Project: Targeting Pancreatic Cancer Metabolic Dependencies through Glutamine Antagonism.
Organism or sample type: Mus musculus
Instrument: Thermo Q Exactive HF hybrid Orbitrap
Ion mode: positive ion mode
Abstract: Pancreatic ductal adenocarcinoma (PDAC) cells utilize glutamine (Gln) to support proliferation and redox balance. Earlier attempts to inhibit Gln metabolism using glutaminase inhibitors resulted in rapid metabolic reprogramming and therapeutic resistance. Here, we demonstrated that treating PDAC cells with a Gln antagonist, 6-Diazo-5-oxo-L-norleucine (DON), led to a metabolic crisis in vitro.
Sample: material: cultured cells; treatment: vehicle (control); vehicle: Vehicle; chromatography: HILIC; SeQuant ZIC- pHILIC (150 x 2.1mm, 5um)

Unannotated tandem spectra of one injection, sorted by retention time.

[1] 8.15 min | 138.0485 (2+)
       mz rel. int.
-------------------
  61.0025        12
  63.0182        69
  78.0261         7
  78.0378         8
  89.0246         8
  89.0426        13
  91.0403       100
 121.9111         9
 121.9342         9
 138.0491        51

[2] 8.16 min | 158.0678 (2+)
       mz rel. int.
-------------------
  60.0574        94
  65.0140        50
  78.0351        21
  78.0506        31
 107.0661        22
 111.0594       100
 121.9225        22
 121.9301        42
 121.9603        26
 140.0445        57

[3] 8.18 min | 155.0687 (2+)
       mz rel. int.
-------------------
  59.0541        78
  63.0182        48
  78.0256        56
  78.0389        44
  78.0490        55
 108.0601       100
 121.9078        50
 121.9328        81
 121.9544        55
 137.0452        96

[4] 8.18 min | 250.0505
       mz rel. int.
-------------------
  78.0228        41
  78.0381        36
  78.0504        30
 121.9026        28
 121.9137        34
 121.9324        70
 121.9568        50
 160.9672        62
 213.0721        34
 250.0499       100

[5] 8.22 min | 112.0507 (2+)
       mz rel. int.
-------------------
  69.0455         7
  78.0432         4
  78.0488         4
  94.0403         4
  95.0246        28
  95.0609        15
 112.0509       100
 121.9090         5
 121.9306         6
 121.9487         4

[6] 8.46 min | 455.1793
       mz rel. int.
-------------------
  78.0252         7
  78.0421         5
  78.0465         5
 121.9098         7
 121.9267         5
 121.9381         5
 121.9421         4
 212.0952       100

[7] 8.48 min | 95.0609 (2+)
       mz rel. int.
-------------------
  54.0347        10
  68.0503        22
  78.0141         4
  78.0226         3
  78.0268         7
  78.0347         4
  78.0401         8
  78.0502         8
  78.0607         4
  95.0610       100

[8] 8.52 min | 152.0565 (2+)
       mz rel. int.
-------------------
  78.0286         5
  78.0385         3
  78.0510         4
 110.0354        10
 121.9194         4
 121.9378         7
 121.9620         5
 128.0455         6
 135.0302         7
 152.0567       100

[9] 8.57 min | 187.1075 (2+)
       mz rel. int.
-------------------
  70.0659       100
  78.0122         7
  78.0269        11
  78.0357         9
  78.0475        14
  78.0593         9
 121.9094        16
 121.9266         8
 121.9497        12
 187.1080        22

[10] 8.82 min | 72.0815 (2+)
       mz rel. int.
-------------------
  53.0394         6
  55.0551       100
  56.0503         6
  57.0582        36
  72.0816        64
  78.0364         5

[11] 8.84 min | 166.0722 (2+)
       mz rel. int.
-------------------
  78.0271        10
  78.0405        13
  78.0515        14
 121.9163        12
 121.9328        10
 121.9438        11
 121.9544         8
 125.0347        12
 149.0455        10
 166.0724       100

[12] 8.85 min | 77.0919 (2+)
       mz rel. int.
-------------------
  59.0685       100
  60.0574         4
  61.0652        29
  77.0920        51

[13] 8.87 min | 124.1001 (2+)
       mz rel. int.
-------------------
  59.0685        23
  77.0920       100
  78.0266         7
  78.0376         6
  78.0508         6
 121.9172         5
 121.9387         8
 121.9545         5

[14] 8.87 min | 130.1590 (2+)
       mz rel. int.
-------------------
  57.0708        34
  74.0971        29
  78.0288        18
  78.0389        22
  78.0466        13
  78.0592        13
 121.9124        26
 121.9314        32
 121.9568        23
 130.1592       100

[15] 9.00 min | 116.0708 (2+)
       mz rel. int.
-------------------
  70.0659       100
 116.0710        14
 121.9324         5

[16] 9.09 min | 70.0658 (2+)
       mz rel. int.
-------------------
  68.0502         2
  70.0659       100
  78.0243         1
  78.0397         1
  78.0460         1

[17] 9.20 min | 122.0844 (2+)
       mz rel. int.
-------------------
  75.0764       100
 122.0847        14

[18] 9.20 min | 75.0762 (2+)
       mz rel. int.
-------------------
  73.0607         2
  75.0763       100
  78.0278         1
  78.0503         1

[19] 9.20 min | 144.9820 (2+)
       mz rel. int.
-------------------
  62.9299        60
  78.0266        15
  78.0426        22
  78.0489        15
  78.0529        13
 121.9097        22
 121.9344        21
 121.9416        17
 121.9532        17
 121.9663       100

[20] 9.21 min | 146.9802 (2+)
       mz rel. int.
-------------------
  64.9281        42
  78.0264        41
  78.0389        40
  78.0486        40
 121.9042        16
 121.9139        42
 121.9276        18
 121.9385        42
 121.9577        39
 123.9646       100

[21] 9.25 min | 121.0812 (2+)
       mz rel. int.
-------------------
  74.0730       100
  74.0793        27
  75.0763        12
  78.0262         6
  78.0366         5
  78.0486         7
 121.0802        11

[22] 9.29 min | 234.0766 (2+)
       mz rel. int.
-------------------
  78.0386         9
  78.0486        10
  78.0587         6
 112.0736        22
 121.9130        11
 121.9385        10
 121.9467         9
 121.9599         9
 144.9931       100
 234.0771        90

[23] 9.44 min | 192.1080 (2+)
       mz rel. int.
-------------------
  78.0248         6
  78.0501         7
  98.0782        49
 101.0698        20
 121.9553         8
 127.0761        23
 130.0677        32
 145.0996       100
 156.0743        16
 174.0849        52

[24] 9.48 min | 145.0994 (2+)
       mz rel. int.
-------------------
  78.0268        15
  78.0375        14
  78.0515        10
  98.0782       100
 121.9169        10
 121.9382        16
 121.9544        16
 121.9659        15
 127.0764        28
 145.0997        35

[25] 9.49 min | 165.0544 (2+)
       mz rel. int.
-------------------
  78.0266         8
  78.0391         7
  91.0549        16
  95.0497        55
 119.0495        41
 121.9136         7
 121.9357        10
 121.9547         6
 123.0443       100
 147.0440        19

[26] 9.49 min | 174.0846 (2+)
       mz rel. int.
-------------------
  78.0287        10
  78.0407        10
  78.0502         9
  98.0782        18
 101.0697        60
 121.9129         9
 121.9366        15
 127.0761        41
 130.0677       100
 156.0745        25

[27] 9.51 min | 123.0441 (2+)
       mz rel. int.
-------------------
  78.0123         4
  78.0262        10
  78.0352         5
  78.0470         7
  78.0526         5
  80.0501         5
  95.0497       100
 105.0452        11
 123.0442        20

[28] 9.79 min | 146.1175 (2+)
       mz rel. int.
-------------------
  60.0816        30
  78.0237        40
  78.0393        27
  78.0468        40
  87.0448       100
 121.8876        26
 121.9060        34
 121.9369        53
 121.9513        32
 146.1174        69

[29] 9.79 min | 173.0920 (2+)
       mz rel. int.
-------------------
  70.0659       100
  78.0249        12
  78.0351         7
  78.0433         8
  78.0485        12
 121.9055         8
 121.9253         8
 121.9369        13
 121.9518         9
 173.0921        20

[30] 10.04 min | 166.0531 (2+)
       mz rel. int.
-------------------
  56.0503        35
  74.0244       100
  75.0271        20
  78.0385        10
  78.0510         9
 102.0554        17
 121.9118        12
 121.9530         9
 149.0269        15
 166.0539        16
